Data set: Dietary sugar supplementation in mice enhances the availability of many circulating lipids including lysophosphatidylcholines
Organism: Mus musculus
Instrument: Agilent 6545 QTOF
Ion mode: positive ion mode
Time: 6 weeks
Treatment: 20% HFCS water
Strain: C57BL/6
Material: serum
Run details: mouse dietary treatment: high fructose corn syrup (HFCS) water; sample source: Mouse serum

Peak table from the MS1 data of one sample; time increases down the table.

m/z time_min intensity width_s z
496.3 3.30 5.4e2 8 -
427.3 3.30 4.7e2 9 -
1298.7 3.31 6.2e2 113 -
256.3 3.32 7.5e2 6 -
748.8 3.33 1.3e3 70 -
880.6 3.33 5.6e2 12 1
837.6 3.33 4.4e2 9 -
1452.7 3.33 3.5e2 5 -
412.9 3.34 3.3e2 13 -
206.2 3.34 6.5e2 6 -
449.3 3.34 6.1e2 11 -
806.5 3.36 5.7e2 13 -
390.9 3.36 4.3e2 8 -
793.6 3.37 4.8e2 9 -
836.6 3.38 8.4e2 10 -
516.4 3.39 3.4e2 4 -
286.3 3.39 2.0e3 10 1
792.6 3.39 9.0e2 11 -
242.9 3.39 4.7e2 27 -
790.6 3.39 3.7e2 11 -
805.5 3.40 1.9e3 11 -
880.8 3.40 3.3e2 3 -
284.3 3.41 1.1e3 8 -
313.1 3.41 5.2e2 3 -
761.5 3.43 1.7e3 11 1
258.3 3.43 4.9e2 10 -
297.2 3.44 3.9e2 8 -
386.2 3.44 3.4e2 7 -
535.3 3.44 4.6e2 9 -
528.4 3.44 3.7e2 5 -
748.5 3.46 1.4e3 10 -
571.3 3.46 5.3e2 7 -
398.3 3.47 1.4e3 11 1
300.3 3.47 5.1e2 22 -
470.3 3.47 4.1e2 6 -
718.4 3.47 4.0e2 8 -
924.8 3.48 9.3e2 101 -
214.9 3.48 3.9e2 9 -
1496.6 3.48 3.1e2 6 -
749.5 3.49 6.1e2 11 -
456.3 3.49 6.1e2 9 -
483.4 3.50 3.7e2 2 -
200.2 3.50 3.4e2 4 -
440.9 3.51 4.1e2 56 -
704.5 3.53 1.7e3 11 1
717.4 3.54 1.3e3 11 -
1474.7 3.55 3.4e2 7 -
265.3 3.56 4.4e2 5 -
661.5 3.57 7.1e2 11 -
297.3 3.60 3.4e2 8 -
660.5 3.61 2.1e3 10 -
501.4 3.61 1.9e3 18 -
628.4 3.61 1.6e3 11 1
253.2 3.61 8.5e2 10 -
512.3 3.62 9.0e2 8 1
269.3 3.64 4.8e2 10 -
296.3 3.64 1.5e3 8 -
301.2 3.64 4.0e2 6 -
502.4 3.65 6.9e2 10 -
286.3 3.66 1.1e3 12 -
766.3 3.67 9.0e2 8 -
406.3 3.67 4.2e2 4 -
590.3 3.68 2.1e3 6 1
550.3 3.68 4.0e2 7 -
268.3 3.68 1.6e3 13 -
542.3 3.69 7.5e2 7 1
284.3 3.69 6.2e2 9 -
620.4 3.69 5.3e2 8 -
573.4 3.70 1.2e3 9 -
578.4 3.71 3.8e2 9 -
588.8 3.71 3.2e2 7 -
584.4 3.72 1.1e3 9 1
442.4 3.72 5.1e2 10 -
502.3 3.73 5.8e2 11 -
704.9 3.73 5.1e2 29 -
516.4 3.73 7.9e2 18 -
530.4 3.73 4.1e2 14 -
192.2 3.73 4.1e2 8 -
255.2 3.73 3.6e2 6 -
792.1 3.74 6.2e2 11 -
214.2 3.74 5.6e2 5 -
540.3 3.75 6.1e2 10 -
448.3 3.76 4.7e2 10 -
334.3 3.78 3.6e2 7 -
815.1 3.78 3.4e2 6 -
576.4 3.81 5.4e2 10 -
614.2 3.82 1.4e3 12 1
763.3 3.82 1.2e3 13 1
527.3 3.82 9.5e2 7 -
777.3 3.82 4.8e2 10 -
793.1 3.82 3.3e2 9 -
749.3 3.83 1.7e3 7 1
814.1 3.83 7.3e2 9 -
362.3 3.83 7.0e2 11 -
897.4 3.83 3.5e2 3 -
676.2 3.84 4.2e2 10 -
467.4 3.85 7.0e2 8 -
265.3 3.86 7.6e2 9 -
532.4 3.86 6.0e2 9 -
175.1 3.86 5.0e2 10 -
